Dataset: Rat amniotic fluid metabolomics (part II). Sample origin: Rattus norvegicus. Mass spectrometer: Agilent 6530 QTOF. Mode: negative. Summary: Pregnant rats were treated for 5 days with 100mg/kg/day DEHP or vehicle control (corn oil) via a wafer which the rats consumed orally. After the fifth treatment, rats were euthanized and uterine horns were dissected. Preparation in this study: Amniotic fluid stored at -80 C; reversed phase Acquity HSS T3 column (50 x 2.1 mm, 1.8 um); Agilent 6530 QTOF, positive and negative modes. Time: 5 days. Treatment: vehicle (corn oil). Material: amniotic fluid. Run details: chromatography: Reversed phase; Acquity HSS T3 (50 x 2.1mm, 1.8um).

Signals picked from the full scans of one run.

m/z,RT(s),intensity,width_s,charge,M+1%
286.002,147,1.2e3,8,-,-
224.028,147,4.6e3,10,-,-
135.029,147,2.2e3,9,-,-
267.096,147,1.8e3,3,-,-
472.071,147,1.5e3,7,-,-
787.226,147,1.4e3,8,-,-
477.078,147,1.0e3,9,-,-
725.254,147,1.0e3,8,1,56
600.164,148,4.6e3,8,1,34
200.048,148,4.5e3,8,-,-
470.080,148,3.1e3,7,-,-
418.039,148,3.0e3,8,-,-
471.074,148,2.7e3,8,-,-
719.237,148,2.3e3,7,1,44
428.068,148,1.9e3,9,-,-
195.050,148,1.1e3,11,-,-
751.254,148,9.3e2,8,1,38
710.224,148,4.3e3,8,-,-
585.116,148,2.9e3,8,1,37
409.091,148,2.0e3,9,1,28
590.143,148,1.7e3,8,-,-
202.045,148,1.6e3,8,-,-
446.137,148,1.4e3,6,-,-
554.166,148,1.1e3,8,-,-
430.076,148,1.1e3,5,-,-
616.140,148,1.1e3,7,-,-
591.151,148,1.1e3,7,-,-
566.199,149,2.5e3,8,1,25
210.075,149,2.3e3,7,-,-
589.153,149,2.0e3,7,-,-
606.178,149,2.0e3,7,1,43
668.150,149,1.4e3,9,1,37
518.186,149,1.1e3,8,-,-
261.061,149,2.2e3,9,-,-
487.096,149,2.1e3,11,1,25
148.046,149,1.4e3,8,-,-
223.033,150,1.9e3,10,-,-
206.995,150,1.6e3,7,-,-
237.068,150,1.4e3,10,-,-
235.072,150,2.9e3,9,-,-
296.100,150,2.8e3,4,-,-
290.016,150,2.5e3,11,-,-
332.079,150,2.3e3,4,-,-
234.064,150,1.1e3,9,-,-
482.093,150,9.7e2,10,-,-
292.015,150,9.0e2,6,-,-
461.179,151,1.7e3,5,1,34
345.995,151,1.3e3,4,-,-
145.056,151,1.3e3,5,-,-
299.972,151,1.2e3,11,-,-
362.018,152,2.4e3,6,1,18
368.033,152,1.2e3,7,-,-
218.995,152,9.8e2,3,-,-
129.020,152,3.5e3,12,-,-
351.995,152,1.3e3,3,-,-
430.008,153,9.5e2,5,-,-
197.022,153,1.8e3,5,-,-
317.065,153,1.1e3,14,-,-
225.060,153,1.0e3,7,-,-
269.088,153,9.4e2,4,-,-
805.987,154,1.6e3,4,-,-
149.994,154,1.4e3,3,-,-
201.037,154,1.0e3,5,-,-
191.009,155,2.1e3,4,-,-
178.974,156,1.2e3,6,-,-
226.918,156,1.2e3,28,-,-
232.917,157,1.3e3,23,-,-
186.929,157,1.1e3,30,-,-
218.981,157,1.0e3,8,-,-
219.076,158,1.1e3,10,-,-
166.928,158,1.0e3,8,-,-
188.056,159,1.1e3,9,-,-
355.077,161,1.0e3,5,-,-
164.937,163,3.9e3,26,-,-
225.083,164,2.1e3,8,-,-
355.076,165,1.3e3,3,-,-
218.979,165,1.3e3,22,-,-
359.143,165,1.1e3,4,-,-
248.961,165,1.4e3,18,-,-
131.035,166,1.4e3,7,-,-
207.051,167,1.4e3,43,-,-
140.986,167,3.8e3,38,-,-
207.931,167,1.4e3,32,-,-
304.914,167,1.1e3,27,-,-
284.056,168,3.2e3,4,-,-
294.082,168,1.2e3,3,-,-
286.051,168,1.0e3,4,-,-
148.979,168,9.3e2,9,-,-
283.265,168,1.0e3,13,-,-
180.973,169,2.4e3,31,-,-
179.055,169,1.3e3,12,-,-
233.019,169,1.2e3,12,-,-
146.982,170,2.8e3,25,-,-
166.926,170,1.4e3,23,-,-
157.011,171,2.9e3,28,-,-
225.073,171,9.5e2,6,-,-
73.030,172,9.3e2,5,-,-
247.015,172,9.1e2,9,-,-
190.928,173,1.3e3,28,-,-
217.032,173,1.1e3,5,-,-
185.043,173,3.0e3,9,-,-
148.979,173,9.0e2,5,-,-
310.931,174,1.6e3,30,-,-
178.976,174,1.5e3,17,-,-
161.078,174,1.5e3,4,-,-
242.943,175,3.8e3,28,-,-
102.957,175,2.1e3,25,-,-
199.024,176,1.3e3,7,-,-
248.961,178,1.4e3,11,-,-
281.107,178,2.8e3,5,-,-
240.978,178,1.8e3,6,-,-
178.976,178,1.2e3,11,-,-
230.953,179,1.3e3,6,-,-
368.974,179,1.3e3,4,-,-
87.045,179,1.1e3,11,-,-
285.005,179,9.6e2,3,-,-
358.148,180,1.2e3,4,-,-
339.053,181,9.5e2,3,-,-
406.022,182,1.2e3,16,-,-
330.116,182,3.4e3,8,1,15
164.933,183,2.1e3,7,-,-
288.090,183,9.5e2,5,-,-
225.086,184,2.3e3,6,-,-
89.030,184,1.1e3,8,-,-
344.047,184,2.5e3,9,-,-
422.064,184,1.4e3,13,-,-
355.082,184,9.6e2,16,-,-
207.048,184,9.3e2,4,-,-
370.043,185,1.3e3,17,-,-
416.051,186,2.5e3,18,1,19
318.033,186,1.2e3,5,-,-
318.037,187,1.2e3,5,-,-
343.977,187,4.0e3,15,-,-
308.085,187,1.2e3,11,-,-
340.038,187,1.1e3,9,-,-
346.035,188,9.8e2,5,-,-
317.072,189,1.6e3,14,-,-
286.242,189,1.4e3,21,-,-
601.125,189,9.1e2,16,-,-
579.140,190,2.6e3,15,1,29
511.137,190,2.4e3,16,-,-
349.065,190,1.2e3,18,-,-
462.190,190,9.7e2,5,-,-
330.112,191,1.8e3,8,-,-
595.163,192,1.4e3,16,-,-
307.999,192,9.9e2,20,-,-
302.057,193,3.0e3,18,-,-
332.096,193,1.9e3,19,-,-
589.154,194,2.6e3,16,-,-
529.110,194,1.9e3,13,-,-
279.064,194,9.1e2,8,-,-
345.975,194,2.8e3,15,-,-
277.068,194,2.5e3,11,-,-
513.134,195,1.2e3,7,-,-
358.051,195,9.2e2,14,-,-
344.970,195,2.7e3,13,-,-
752.228,195,1.8e3,14,-,-
346.106,195,1.1e3,9,-,-
342.970,196,3.5e3,5,-,-
762.258,196,2.0e3,14,1,37
732.223,196,1.1e3,6,1,40
339.053,196,9.2e2,8,-,-
361.009,196,9.1e2,4,-,-
527.109,196,4.4e3,13,1,36
710.244,196,4.2e3,6,1,33
941.382,196,3.1e3,5,1,51
481.178,196,2.7e3,6,1,28
380.943,196,2.3e3,4,-,-
378.945,196,2.2e3,5,-,-
573.129,196,1.5e3,13,-,-
731.220,196,1.2e3,3,-,-
445.198,196,1.1e3,5,-,-
557.160,196,9.3e2,15,-,-
382.100,197,4.3e3,7,-,-
306.991,197,2.4e3,8,-,-
758.247,197,2.2e3,13,1,34
318.037,197,2.0e3,4,-,-
526.102,197,2.0e3,5,-,-
475.168,197,1.5e3,14,-,-
678.296,197,1.2e3,5,1,48
716.256,197,1.1e3,12,1,43
460.390,197,1.0e3,6,-,-
753.224,197,9.6e2,8,-,-
453.096,197,2.2e3,5,1,27
277.065,197,2.1e3,20,-,-
317.069,197,1.9e3,4,-,-
993.320,197,1.5e3,13,1,48
768.264,197,1.4e3,15,-,-
493.138,197,1.1e3,11,-,-
340.040,197,1.0e3,11,-,-
308.084,198,1.2e3,10,-,-
484.037,199,9.5e2,4,-,-
406.023,199,9.8e2,4,-,-
383.103,199,9.7e2,6,-,-
358.149,200,3.9e3,3,-,-
330.116,200,3.2e3,3,-,-
357.177,200,9.2e2,11,-,-
157.012,201,2.1e3,11,-,-
149.028,201,1.8e3,5,-,-
207.930,202,1.1e3,12,-,-
217.022,202,1.4e3,6,-,-
190.929,202,1.2e3,4,-,-
304.915,204,1.4e3,9,-,-
805.985,204,1.4e3,4,-,-
179.054,204,1.2e3,20,-,-
217.026,204,1.2e3,8,-,-
218.972,204,1.1e3,4,-,-
166.925,204,1.1e3,11,-,-
164.932,205,3.6e3,11,-,-
242.943,205,3.8e3,11,-,-
248.961,206,1.4e3,11,-,-
190.927,206,1.2e3,12,-,-
310.931,206,1.4e3,11,-,-
232.917,206,1.2e3,11,-,-
218.979,206,1.0e3,6,-,-
146.982,207,1.6e3,11,-,-
180.973,207,2.5e3,13,-,-
175.008,208,4.1e3,10,-,-
102.957,208,2.0e3,11,-,-
215.033,208,1.7e3,14,-,-
207.050,208,1.1e3,24,-,-
249.036,208,1.1e3,6,-,-
185.043,209,4.8e3,6,-,-
257.100,209,3.5e3,2,-,-
229.068,209,3.0e3,3,-,-
177.012,209,1.3e3,3,-,-
270.096,209,1.3e3,6,-,-
260.068,210,1.1e3,10,-,-
331.022,210,1.0e3,2,-,-
329.029,211,1.5e3,12,-,-
341.053,211,1.5e3,11,-,-
444.175,211,1.0e3,6,-,-
323.022,211,2.6e3,10,-,-
253.118,211,1.7e3,3,-,-
334.044,211,1.1e3,7,-,-
549.091,211,1.1e3,2,-,-
256.077,212,2.4e3,7,-,-
719.192,212,1.4e3,7,-,-
303.069,212,9.8e2,7,-,-
707.171,212,9.4e2,7,-,-
272.073,213,4.4e3,9,-,-
265.035,213,2.0e3,7,-,-
710.172,213,1.2e3,6,1,65
709.165,213,1.1e3,7,-,-
523.142,213,1.1e3,6,-,-
713.178,213,1.0e3,7,1,60
500.137,213,9.0e2,7,-,-
497.140,213,4.1e3,7,1,31
145.052,213,3.5e3,4,-,-
487.113,213,3.4e3,7,1,32
868.263,213,2.1e3,5,1,62
274.068,213,1.6e3,8,-,-
561.108,213,1.1e3,5,-,-
501.128,213,9.3e2,5,-,-
870.259,214,2.8e3,4,1,55
249.087,214,2.0e3,7,-,-
875.280,214,1.7e3,6,1,65
421.218,214,1.7e3,7,-,-
717.191,214,1.6e3,7,1,47
881.289,214,1.4e3,6,1,59
549.099,214,1.3e3,3,-,-
552.093,214,9.2e2,5,1,45
649.209,214,4.7e3,5,1,45
877.278,214,2.8e3,5,1,54
841.304,214,2.5e3,4,1,44
659.217,214,2.1e3,6,1,50
839.310,214,1.7e3,5,1,55
883.291,214,1.6e3,6,1,54
204.213,214,1.6e3,7,-,-
207.076,214,1.6e3,3,-,-
135.030,214,1.5e3,6,-,-
665.183,214,1.2e3,5,1,50
485.087,214,1.1e3,7,-,-
700.151,214,1.0e3,4,-,-
251.082,214,1.0e3,3,-,-
548.099,214,9.9e2,5,-,-
349.012,214,9.6e2,9,-,-
489.109,215,3.1e3,7,-,-
301.065,215,2.9e3,8,1,19
499.135,215,2.9e3,7,-,-
481.096,215,1.8e3,6,1,35
144.065,215,1.5e3,7,-,-
702.151,215,1.0e3,6,1,48
195.050,215,1.0e3,10,-,-
116.060,215,9.8e2,6,-,-
240.079,215,4.2e3,7,-,-
405.224,215,3.5e3,4,-,-
325.014,215,1.4e3,9,-,-
384.163,215,1.3e3,7,-,-
99.045,215,1.3e3,8,-,-
428.180,215,1.3e3,8,-,-
550.095,215,9.8e2,6,-,-
495.118,215,9.7e2,8,-,-
335.036,216,2.3e3,10,-,-
559.110,216,1.5e3,8,-,-
307.070,216,1.4e3,9,-,-
561.103,216,9.5e2,4,-,-
331.023,216,1.0e3,7,-,-
129.056,216,1.0e3,7,-,-
253.063,216,9.1e2,8,-,-
339.057,217,4.2e3,10,-,-
334.041,217,1.2e3,4,-,-
116.069,217,1.0e3,9,-,-
407.042,217,9.0e2,10,-,-
89.025,218,2.7e3,16,-,-
239.009,218,2.1e3,4,-,-
293.059,218,1.3e3,3,-,-
149.994,218,1.2e3,9,-,-
315.094,218,1.2e3,9,-,-
310.114,218,1.0e3,9,-,-
146.982,219,2.3e3,12,-,-
201.040,219,1.2e3,4,-,-
157.011,220,2.5e3,15,-,-
458.179,220,1.2e3,7,-,-
215.033,221,2.2e3,12,-,-
207.930,222,1.1e3,9,-,-
248.962,223,1.5e3,14,-,-
178.977,224,1.5e3,17,-,-
190.927,225,1.3e3,65,-,-
130.963,226,1.1e3,26,-,-
179.054,228,1.0e3,14,-,-
249.037,228,3.1e3,6,-,-
311.006,229,1.2e3,5,-,-
207.930,229,1.1e3,25,-,-
131.072,229,9.5e2,9,-,-
422.113,230,1.0e3,4,-,-
332.098,231,1.4e3,5,-,-
318.003,231,1.3e3,4,-,-
473.194,232,3.5e3,3,-,-
316.004,232,1.6e3,4,-,-
286.092,232,1.4e3,5,-,-
437.216,232,1.3e3,3,1,32
475.192,232,1.2e3,3,-,-
238.930,232,9.9e2,17,-,-
308.135,233,1.9e3,6,-,-
322.142,235,9.2e2,8,-,-
178.975,235,1.6e3,15,-,-
149.994,236,1.6e3,4,-,-
378.918,238,1.0e3,24,-,-
805.986,239,1.2e3,6,-,-
248.961,239,1.8e3,24,-,-
235.924,241,1.1e3,21,-,-
119.136,241,9.9e2,6,-,-
146.982,241,1.6e3,47,-,-
196.061,242,1.7e3,5,-,-
137.024,242,1.5e3,10,-,-
190.053,243,2.2e3,11,-,-
300.902,243,9.3e2,25,-,-
197.024,244,1.6e3,12,-,-
149.994,245,1.8e3,5,-,-
216.934,245,1.3e3,6,-,-
805.983,245,1.1e3,4,-,-
218.933,246,9.2e2,7,-,-
284.125,248,4.3e3,10,1,18
197.023,250,1.2e3,5,-,-
130.963,250,1.1e3,36,-,-
179.055,250,9.7e2,23,-,-
102.957,251,2.3e3,61,-,-
222.077,253,4.6e3,6,1,23
281.110,253,9.3e2,8,-,-
269.068,254,1.2e3,6,-,-
235.926,254,1.1e3,13,-,-
178.975,254,1.4e3,31,-,-
158.082,255,2.0e3,10,-,-
203.083,256,2.3e3,5,-,-
254.081,256,1.5e3,4,-,-
113.990,256,9.1e2,29,-,-
241.069,257,1.9e3,7,-,-
259.013,258,4.1e3,9,1,13
265.030,258,2.7e3,7,-,-
316.967,258,1.1e3,9,-,-
343.073,258,1.0e3,3,-,-
394.988,258,9.6e2,7,-,-
327.000,259,2.1e3,6,-,-
248.978,259,1.5e3,6,-,-
198.047,259,1.6e3,8,-,-
178.978,261,1.3e3,5,-,-
145.043,262,2.5e3,6,-,-
181.019,263,1.1e3,4,-,-
248.968,267,1.9e3,6,-,-
310.931,269,1.8e3,63,-,-
343.087,269,1.7e3,6,-,-
130.086,270,1.5e3,8,-,-
248.961,271,1.6e3,9,-,-
215.033,274,1.6e3,69,-,-
207.050,274,1.2e3,16,-,-
281.111,274,3.9e3,12,1,19
203.002,275,1.9e3,6,-,-
179.055,275,9.0e2,18,-,-
304.914,276,1.5e3,61,-,-
235.922,277,9.7e2,7,-,-
104.954,277,1.3e3,6,-,-
138.055,278,1.1e3,10,-,-
178.976,278,1.3e3,10,-,-
265.030,281,3.9e3,11,-,-
327.001,281,3.0e3,12,1,16
255.000,281,1.3e3,11,-,-
248.983,282,2.2e3,4,-,-
162.839,282,1.1e3,11,-,-
339.061,282,1.1e3,4,-,-
